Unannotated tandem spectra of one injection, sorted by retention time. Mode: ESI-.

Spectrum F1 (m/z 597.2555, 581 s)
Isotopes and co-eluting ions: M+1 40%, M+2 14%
126.905 Th / 91
161.101 Th / 32
285.188 Th / 38
533.353 Th / 100
534.352 Th / 48
535.352 Th / 35

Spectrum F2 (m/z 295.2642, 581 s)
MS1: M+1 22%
295.265 Th / 100

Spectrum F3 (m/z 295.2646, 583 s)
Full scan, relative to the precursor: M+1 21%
295.265 Th / 100
295.507 Th / 2

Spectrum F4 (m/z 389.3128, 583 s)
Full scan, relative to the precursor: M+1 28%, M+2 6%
329.281 Th / 100

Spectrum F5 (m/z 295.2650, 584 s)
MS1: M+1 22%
295.265 Th / 100

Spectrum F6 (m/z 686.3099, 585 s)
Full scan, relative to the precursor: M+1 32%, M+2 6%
126.904 Th / 73
312.293 Th / 69
313.304 Th / 21
456.261 Th / 22
476.278 Th / 26
641.572 Th / 100
642.578 Th / 35

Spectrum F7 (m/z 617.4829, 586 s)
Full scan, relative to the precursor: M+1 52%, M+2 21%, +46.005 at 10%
125.061 Th / 14
126.906 Th / 100
221.154 Th / 46
311.296 Th / 15
363.185 Th / 61
488.384 Th / 23
489.392 Th / 13
531.368 Th / 58
532.380 Th / 33
601.453 Th / 70
602.451 Th / 36
617.488 Th / 20

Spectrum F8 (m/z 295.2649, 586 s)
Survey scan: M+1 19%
295.214 Th / 7
295.264 Th / 100

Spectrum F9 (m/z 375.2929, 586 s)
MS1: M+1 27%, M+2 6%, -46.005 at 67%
152.307 Th / 100

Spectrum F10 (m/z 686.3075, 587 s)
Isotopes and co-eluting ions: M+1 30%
126.905 Th / 100
190.994 Th / 14
312.288 Th / 28
312.314 Th / 13
496.282 Th / 26
641.572 Th / 59

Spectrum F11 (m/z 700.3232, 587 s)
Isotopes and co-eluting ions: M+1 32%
126.905 Th / 40
284.994 Th / 5
305.004 Th / 6
312.292 Th / 100
313.296 Th / 14
314.289 Th / 5
369.305 Th / 5
456.268 Th / 5
476.274 Th / 11
477.282 Th / 5
496.279 Th / 14
497.288 Th / 5
516.289 Th / 9
641.576 Th / 33
642.576 Th / 28

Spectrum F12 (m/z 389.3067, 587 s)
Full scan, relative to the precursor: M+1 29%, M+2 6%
329.290 Th / 100

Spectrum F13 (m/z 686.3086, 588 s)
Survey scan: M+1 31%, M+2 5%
124.923 Th / 15
126.904 Th / 51
264.008 Th / 15
312.293 Th / 100
313.295 Th / 19
391.013 Th / 19
476.282 Th / 17
496.286 Th / 33
512.277 Th / 17
641.575 Th / 93
642.582 Th / 18

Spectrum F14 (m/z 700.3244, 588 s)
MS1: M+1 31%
126.904 Th / 20
216.990 Th / 4
228.209 Th / 4
242.984 Th / 3
264.991 Th / 5
284.998 Th / 3
312.291 Th / 100
313.295 Th / 16
314.294 Th / 3
369.302 Th / 7
426.281 Th / 4
456.265 Th / 6
476.276 Th / 11
496.283 Th / 10
497.281 Th / 4
516.291 Th / 10
517.283 Th / 3
641.574 Th / 36
642.579 Th / 15

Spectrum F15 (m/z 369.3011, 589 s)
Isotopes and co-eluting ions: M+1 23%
153.125 Th / 100

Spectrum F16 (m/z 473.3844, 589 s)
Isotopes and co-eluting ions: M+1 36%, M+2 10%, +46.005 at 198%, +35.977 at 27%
473.275 Th / 24
473.384 Th / 100

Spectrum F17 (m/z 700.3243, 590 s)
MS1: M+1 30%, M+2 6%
126.905 Th / 9
312.292 Th / 100
313.295 Th / 18
369.301 Th / 5
456.271 Th / 9
476.274 Th / 10
477.274 Th / 5
496.284 Th / 13
497.278 Th / 5
516.287 Th / 17
517.285 Th / 3
517.300 Th / 4
641.576 Th / 35
642.567 Th / 6

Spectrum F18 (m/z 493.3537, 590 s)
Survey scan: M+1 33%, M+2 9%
363.184 Th / 100
433.262 Th / 48

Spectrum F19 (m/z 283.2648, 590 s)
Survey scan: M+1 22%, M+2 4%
221.066 Th / 16
283.265 Th / 100

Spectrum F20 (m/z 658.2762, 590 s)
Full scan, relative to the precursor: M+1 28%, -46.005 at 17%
126.906 Th / 100
312.293 Th / 32

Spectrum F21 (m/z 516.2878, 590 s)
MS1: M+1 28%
126.905 Th / 100
416.259 Th / 68

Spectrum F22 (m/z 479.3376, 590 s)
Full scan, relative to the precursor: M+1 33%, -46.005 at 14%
126.905 Th / 100

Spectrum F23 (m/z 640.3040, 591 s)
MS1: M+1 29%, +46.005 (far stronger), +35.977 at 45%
126.905 Th / 100
161.100 Th / 24

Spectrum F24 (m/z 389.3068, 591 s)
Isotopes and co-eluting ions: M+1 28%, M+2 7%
329.288 Th / 100

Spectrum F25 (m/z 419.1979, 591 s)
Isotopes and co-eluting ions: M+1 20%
419.200 Th / 100

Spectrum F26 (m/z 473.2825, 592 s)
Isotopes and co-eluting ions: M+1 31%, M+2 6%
126.906 Th / 10
473.282 Th / 100

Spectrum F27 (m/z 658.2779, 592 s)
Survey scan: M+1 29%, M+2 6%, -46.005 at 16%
126.906 Th / 100
284.257 Th / 33
284.262 Th / 39
285.256 Th / 32
312.293 Th / 52
313.296 Th / 45
468.254 Th / 27

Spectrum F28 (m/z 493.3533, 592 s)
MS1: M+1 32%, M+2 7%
363.186 Th / 82
433.263 Th / 100
435.296 Th / 37

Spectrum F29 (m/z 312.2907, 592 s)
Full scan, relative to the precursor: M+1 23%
126.906 Th / 100

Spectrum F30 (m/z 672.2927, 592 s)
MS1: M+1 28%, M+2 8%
126.904 Th / 63
282.280 Th / 10
284.260 Th / 100
285.265 Th / 13
305.005 Th / 13
388.224 Th / 11
428.241 Th / 20
448.245 Th / 43
468.258 Th / 15
473.282 Th / 64
474.284 Th / 15
488.250 Th / 12
593.308 Th / 10

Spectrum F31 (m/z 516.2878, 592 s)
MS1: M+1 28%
126.904 Th / 100
245.029 Th / 54
439.314 Th / 41
473.385 Th / 40

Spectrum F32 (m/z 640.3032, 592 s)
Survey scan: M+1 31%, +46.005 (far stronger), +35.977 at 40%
126.905 Th / 100
161.102 Th / 32
240.784 Th / 24
312.289 Th / 20
316.125 Th / 19
316.135 Th / 22

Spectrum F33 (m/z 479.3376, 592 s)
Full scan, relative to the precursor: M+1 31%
479.352 Th / 100

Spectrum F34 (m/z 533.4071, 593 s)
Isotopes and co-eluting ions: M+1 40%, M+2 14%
126.905 Th / 34
320.393 Th / 4
473.385 Th / 100
474.387 Th / 32
475.384 Th / 11

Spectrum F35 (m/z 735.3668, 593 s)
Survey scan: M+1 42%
126.905 Th / 100
282.285 Th / 22
380.309 Th / 17
705.371 Th / 32
707.377 Th / 47
733.370 Th / 81
735.367 Th / 95

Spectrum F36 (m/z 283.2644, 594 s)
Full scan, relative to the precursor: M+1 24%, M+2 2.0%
202.827 Th / 2
283.265 Th / 100

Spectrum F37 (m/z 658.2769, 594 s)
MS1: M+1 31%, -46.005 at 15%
126.905 Th / 100
284.262 Th / 48
312.293 Th / 37
313.290 Th / 48

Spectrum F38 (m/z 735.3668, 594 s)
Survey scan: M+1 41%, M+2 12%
126.905 Th / 94
284.296 Th / 16
550.769 Th / 16
706.379 Th / 17
707.369 Th / 49
733.353 Th / 29
733.371 Th / 37
735.367 Th / 100

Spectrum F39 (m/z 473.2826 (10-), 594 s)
154.047 Th / 8
338.275 Th / 9
473.283 Th / 100
475.384 Th / 9
476.338 Th / 8
783.439 Th / 8

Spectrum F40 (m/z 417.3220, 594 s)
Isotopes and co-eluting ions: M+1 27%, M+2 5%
417.170 Th / 41
417.201 Th / 100

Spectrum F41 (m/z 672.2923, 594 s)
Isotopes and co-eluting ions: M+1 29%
126.905 Th / 40
282.278 Th / 15
284.259 Th / 100
285.264 Th / 15
304.999 Th / 14
325.003 Th / 12
408.230 Th / 14
448.247 Th / 15
468.248 Th / 22

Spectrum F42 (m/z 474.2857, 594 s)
101.026 Th / 24
474.285 Th / 100

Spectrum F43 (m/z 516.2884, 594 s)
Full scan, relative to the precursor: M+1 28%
126.028 Th / 34
126.904 Th / 100
436.255 Th / 34
469.216 Th / 35

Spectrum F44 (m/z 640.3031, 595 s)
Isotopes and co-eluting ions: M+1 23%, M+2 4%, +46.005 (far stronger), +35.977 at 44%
126.904 Th / 100
161.099 Th / 43
228.832 Th / 14
256.236 Th / 13
283.265 Th / 44

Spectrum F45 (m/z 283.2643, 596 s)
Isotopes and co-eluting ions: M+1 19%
245.922 Th / 1
283.265 Th / 100

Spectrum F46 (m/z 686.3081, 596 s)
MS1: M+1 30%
126.905 Th / 15
255.235 Th / 40
256.235 Th / 26
283.264 Th / 7
305.003 Th / 7
312.292 Th / 100
313.297 Th / 25
436.265 Th / 6
456.269 Th / 14
457.269 Th / 5
476.270 Th / 9
496.282 Th / 10
516.291 Th / 9
517.295 Th / 6
641.569 Th / 20
642.582 Th / 6

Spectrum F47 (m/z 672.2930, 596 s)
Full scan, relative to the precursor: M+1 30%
126.905 Th / 48
282.273 Th / 19
282.281 Th / 39
284.261 Th / 100
285.240 Th / 19
285.266 Th / 17
305.006 Th / 26
448.223 Th / 20
448.244 Th / 28
468.250 Th / 39

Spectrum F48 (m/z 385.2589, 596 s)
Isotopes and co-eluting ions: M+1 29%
255.233 Th / 100

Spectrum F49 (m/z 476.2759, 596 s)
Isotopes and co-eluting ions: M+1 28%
317.214 Th / 100

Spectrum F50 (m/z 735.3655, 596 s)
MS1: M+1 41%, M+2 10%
126.906 Th / 100
733.361 Th / 46
735.361 Th / 73

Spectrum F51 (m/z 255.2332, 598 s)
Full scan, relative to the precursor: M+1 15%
255.233 Th / 100

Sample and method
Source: Asparagopsis taxiformis
Acquired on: Bruker timsTOF
Preparation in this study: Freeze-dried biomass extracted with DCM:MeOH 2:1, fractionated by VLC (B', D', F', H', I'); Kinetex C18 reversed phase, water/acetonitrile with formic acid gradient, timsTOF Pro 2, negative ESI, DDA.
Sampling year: 2022
Material: gametophyte thalli
Time: Summer
Sample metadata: site: Bat galim
Data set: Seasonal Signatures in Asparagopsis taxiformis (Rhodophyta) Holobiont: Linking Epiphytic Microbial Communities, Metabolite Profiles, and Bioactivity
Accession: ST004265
